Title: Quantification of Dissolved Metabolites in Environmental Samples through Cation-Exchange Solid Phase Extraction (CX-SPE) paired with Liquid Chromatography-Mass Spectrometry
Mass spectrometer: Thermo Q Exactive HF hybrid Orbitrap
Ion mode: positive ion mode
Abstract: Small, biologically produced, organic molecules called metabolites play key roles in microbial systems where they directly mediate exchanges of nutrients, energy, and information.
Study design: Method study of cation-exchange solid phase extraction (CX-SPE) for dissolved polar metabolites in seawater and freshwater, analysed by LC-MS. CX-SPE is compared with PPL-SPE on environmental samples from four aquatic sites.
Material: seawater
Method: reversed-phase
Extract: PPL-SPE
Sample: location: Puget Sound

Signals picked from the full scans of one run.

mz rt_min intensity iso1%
185.115 2.96 3.7e6 8
208.191 2.96 2.1e6 11
180.160 2.96 9.6e5 9
107.071 2.96 8.9e5 4
159.102 2.96 6.6e5 8
95.086 2.97 5.9e6 7
141.091 2.97 2.5e6 8
181.084 2.97 1.7e6 7
196.091 3.04 7.4e5 -
150.085 3.05 5.4e5 -
318.192 3.06 1.7e6 16
290.160 3.07 1.1e6 13
204.160 3.09 5.4e5 -
140.055 3.09 5.3e5 -
181.084 3.10 2.9e6 8
159.102 3.10 1.5e6 7
95.086 3.10 9.8e6 8
141.091 3.10 3.0e6 8
176.128 3.10 6.3e5 -
123.081 3.10 4.8e5 11
246.170 3.13 6.4e5 14
223.094 3.14 5.1e5 10
183.102 3.15 1.3e6 10
231.116 3.15 6.8e5 -
113.097 3.15 9.4e5 7
176.554 3.17 9.0e5 -
318.192 3.20 1.2e6 16
290.160 3.20 7.8e5 14
123.044 3.23 7.9e5 9
232.155 3.24 1.1e6 13
204.123 3.24 8.3e5 11
209.079 3.24 5.2e5 10
187.097 3.26 7.7e5 8
288.181 3.31 6.3e5 16
158.003 3.36 1.1e6 -
130.123 3.36 5.7e5 -
135.044 3.54 9.9e5 8
251.186 3.55 8.6e5 14
273.168 3.57 1.2e6 12
432.281 3.64 3.2e6 18
460.312 3.64 5.4e5 18
113.060 3.65 9.5e5 6
437.236 3.66 8.9e5 20
241.105 3.66 6.9e5 11
118.087 3.67 1.0e6 -
90.526 3.69 1.1e6 -
318.192 3.69 8.4e5 15
290.160 3.70 5.0e5 15
446.260 3.71 9.8e5 22
217.107 3.72 3.0e6 11
239.089 3.72 9.1e5 11
234.134 3.72 6.9e5 10
173.081 3.72 5.5e5 10
262.165 3.73 9.4e5 13
170.118 3.90 6.2e5 8
167.107 3.90 1.1e6 9
230.175 3.90 5.5e5 12
146.060 3.91 5.8e5 9
183.102 4.04 6.4e5 11
246.170 4.13 6.0e5 12
459.281 4.15 4.7e5 23
476.307 4.16 3.1e6 22
481.263 4.16 7.6e5 23
490.287 4.22 8.8e5 21
383.154 4.24 5.0e6 13
252.080 4.24 5.2e5 20
167.107 4.29 6.2e5 11
149.096 4.47 5.7e5 10
167.107 4.47 1.9e6 9
230.175 4.47 1.4e6 12
202.144 4.47 1.2e6 9
185.117 4.47 1.0e6 10
520.334 4.51 2.2e6 25
525.289 4.51 6.0e5 23
109.102 4.55 4.3e6 8
155.107 4.55 2.6e6 9
195.099 4.55 1.7e6 8
173.117 4.55 9.3e5 9
147.062 4.56 5.4e5 -
534.313 4.58 6.0e5 22
182.191 4.58 1.1e6 13
149.060 4.59 7.9e5 9
225.149 4.63 8.7e5 11
304.176 4.64 6.3e5 14
302.197 4.66 5.9e5 16
197.117 4.71 2.5e6 10
242.175 4.71 4.9e5 13
109.102 4.74 3.4e6 8
173.117 4.74 1.8e6 10
155.107 4.74 1.5e6 9
195.099 4.74 1.1e6 11
147.062 4.74 6.1e5 -
166.080 4.78 3.4e6 9
198.128 4.79 5.5e7 16
564.360 4.79 1.6e6 28
181.101 4.79 1.2e6 14
151.035 4.79 5.6e5 -
91.055 4.79 4.6e6 8
201.112 4.82 1.6e6 10
246.170 4.82 1.1e6 13
223.094 4.82 5.6e5 10
134.090 4.86 5.0e5 -
171.568 4.90 1.8e6 13
181.102 4.91 1.8e7 17
134.090 4.91 3.8e6 9
151.055 4.91 2.6e6 14
135.097 4.91 2.2e6 13
133.084 4.91 2.0e6 7
182.106 4.91 1.8e6 5
265.055 4.91 5.1e5 9
306.081 4.91 4.9e5 13
180.096 4.91 1.7e6 -
151.092 4.91 4.8e5 12
171.149 4.92 1.8e6 8
155.107 4.92 1.7e6 9
608.386 5.02 5.6e5 30
309.227 5.05 1.2e6 -
331.209 5.08 9.8e5 15
209.201 5.17 1.1e6 -
274.202 5.22 1.2e6 14
251.126 5.22 5.6e5 13
161.096 5.23 6.4e5 14
179.107 5.27 6.7e5 12
150.085 5.31 2.8e6 9
274.202 5.34 6.2e5 14
151.092 5.39 1.3e6 9
211.133 5.40 7.0e5 11
274.202 5.71 5.8e5 14
205.144 5.71 1.2e6 10
211.133 5.71 9.5e5 13
250.202 5.71 4.9e5 12
227.126 5.72 6.7e5 10
222.170 5.72 5.3e5 9
109.065 5.78 9.0e5 7
151.112 5.78 5.1e5 11
240.150 5.81 1.8e6 15
171.138 5.82 2.8e6 11
244.191 5.85 8.2e5 15
199.133 5.85 8.2e5 11
181.122 5.85 7.5e5 11
169.122 5.93 8.5e5 11
209.115 5.93 5.8e5 10
187.133 5.93 9.4e5 8
123.117 5.93 8.5e5 9
200.147 5.99 5.7e5 -
453.344 6.01 9.8e5 27
215.128 6.08 7.5e5 12
167.107 6.08 6.7e5 11
123.117 6.09 9.4e5 9
169.123 6.09 7.8e5 11
154.070 6.09 5.0e5 12
187.133 6.09 1.8e6 10
209.115 6.09 9.1e5 11
268.170 6.17 4.5e6 19
144.139 6.17 5.4e5 8
503.987 6.20 5.7e5 22
285.106 6.38 2.4e6 17
184.170 6.45 3.0e6 10
209.202 6.72 6.3e5 -
227.092 6.79 1.0e6 11
151.035 6.85 5.6e5 -
225.196 6.87 4.9e5 -
211.133 6.90 9.8e5 13
298.157 6.90 8.9e5 21
192.139 7.02 8.2e5 13
213.149 7.03 6.2e5 15
258.207 7.03 5.1e5 13
195.138 7.03 4.8e5 14
154.990 7.05 2.4e6 5
207.136 7.07 6.1e5 12
233.111 7.07 5.2e5 13
185.154 7.08 5.1e6 11
298.157 7.08 8.7e5 28
230.212 7.08 5.3e5 16
202.180 7.08 4.9e5 12
302.116 7.15 1.4e6 13
257.058 7.15 9.9e5 11
274.084 7.15 8.3e5 12
188.564 7.17 4.8e5 -
196.170 7.19 1.3e6 12
158.154 7.22 9.3e5 9
218.154 7.39 8.8e5 14
196.170 7.50 7.6e6 13
330.180 7.58 1.1e6 24
246.243 7.59 6.0e5 16
198.185 7.65 2.1e7 13
97.992 7.65 5.4e6 -
278.027 7.71 3.8e6 11
319.054 7.71 2.6e6 12
188.062 7.72 2.5e7 18
118.065 7.72 1.6e7 9
274.090 7.72 1.2e7 26
208.575 7.72 6.3e6 18
360.118 7.72 3.1e6 36
339.069 7.72 2.3e6 15
196.048 7.72 1.9e6 14
95.050 7.72 1.8e6 7
446.146 7.72 1.7e6 43
339.605 7.72 1.5e6 38
167.549 7.72 1.4e6 15
